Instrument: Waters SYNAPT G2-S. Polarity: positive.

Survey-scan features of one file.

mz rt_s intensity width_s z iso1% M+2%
734.803 663 6.0e2 36 - - -
167.118 663 4.2e2 44 - - -
133.076 663 3.7e2 184 - - -
313.162 663 3.6e2 123 - - -
353.210 663 3.2e2 23 - - -
832.696 663 1.8e2 28 - - -
733.535 663 1.6e2 31 - - -
289.068 666 6.8e2 103 - - -
148.112 666 5.7e2 52 - - -
802.794 666 3.9e2 108 - - -
259.116 666 3.3e2 28 - - -
247.163 666 3.1e2 52 - - -
359.203 666 3.0e2 48 - - -
366.140 666 2.9e2 128 - - -
141.067 666 2.4e2 39 - - -
221.074 666 2.3e2 95 - - -
272.154 666 1.7e2 44 - - -
130.159 666 1.7e2 31 - - -
174.103 671 4.1e2 159 - - -
229.107 671 3.5e2 36 - - -
577.245 671 2.2e2 28 - - -
109.076 675 8.9e2 235 - - -
136.112 675 7.1e2 123 - - -
257.099 675 2.5e2 80 - - -
126.104 675 2.3e2 36 - - -
616.809 675 2.1e2 60 - - -
126.092 675 1.8e2 31 - - -
150.103 679 9.6e2 151 - - -
329.230 679 3.3e2 64 - - -
304.299 679 2.8e2 64 - - -
151.100 679 2.7e2 20 - - -
155.154 679 2.6e2 64 - - -
258.138 679 2.6e2 80 - - -
604.778 679 2.1e2 43 - - -
375.120 679 1.8e2 24 - - -
829.722 679 1.8e2 56 - - -
331.206 683 5.4e2 43 - - -
239.090 683 5.3e2 24 - - -
335.127 683 5.2e2 77 - - -
595.233 683 3.4e2 52 - - -
448.886 683 2.4e2 75 - - -
205.144 683 2.2e2 20 - - -
273.132 683 1.8e2 44 - - -
543.221 683 1.6e2 23 - - -
357.146 686 1.1e3 39 - - -
274.171 686 4.0e2 112 - - -
366.240 686 2.8e2 146 - - -
208.145 686 1.8e2 41 - - -
305.099 686 1.6e2 48 - - -
373.121 691 1.0e3 48 - - -
389.095 691 7.1e2 36 - - -
231.121 691 4.7e2 116 - - -
188.118 691 3.6e2 99 - - -
206.128 691 3.5e2 36 - - -
292.073 691 3.4e2 115 - - -
485.299 691 3.1e2 24 - - -
454.828 691 2.4e2 33 - - -
140.069 691 2.1e2 52 - - -
333.152 694 4.7e2 164 - - -
441.106 694 4.7e2 39 - - -
425.131 694 2.9e2 31 - - -
792.763 694 2.7e2 33 - - -
558.096 694 2.7e2 31 - - -
136.049 694 2.6e2 80 - - -
172.153 694 2.6e2 56 - - -
199.129 694 2.5e2 28 - - -
779.148 699 1.0e3 20 1 53 47
230.146 699 5.6e2 28 - - -
606.778 699 3.8e2 56 - - -
166.134 699 3.1e2 132 - - -
313.235 699 2.8e2 33 - - -
181.072 699 2.5e2 87 - - -
371.125 699 2.3e2 21 - - -
113.071 699 2.2e2 36 - - -
683.793 699 2.0e2 31 - - -
123.942 699 1.7e2 48 - - -
509.093 699 1.7e2 31 - - -
149.071 699 1.5e2 49 - - -
530.850 702 7.5e2 33 - - -
351.102 702 5.7e2 39 - - -
187.095 702 5.5e2 154 - - -
236.171 702 4.5e2 35 - - -
173.108 702 3.0e2 75 - - -
363.107 702 2.5e2 36 - - -
401.143 702 2.0e2 39 - - -
479.846 702 1.8e2 48 - - -
271.188 707 7.1e2 131 - - -
546.820 707 5.7e2 100 - - -
818.765 707 5.6e2 84 - - -
177.113 707 5.6e2 154 - - -
162.129 707 3.1e2 36 - - -
368.423 707 2.9e2 116 - - -
192.150 707 2.9e2 39 - - -
398.241 707 2.7e2 52 - - -
766.746 707 2.6e2 36 - - -
760.227 707 2.6e2 16 - - -
150.092 707 2.2e2 56 - - -
121.040 707 2.1e2 39 - - -
204.150 707 1.7e2 24 - - -
147.092 711 4.6e2 123 - - -
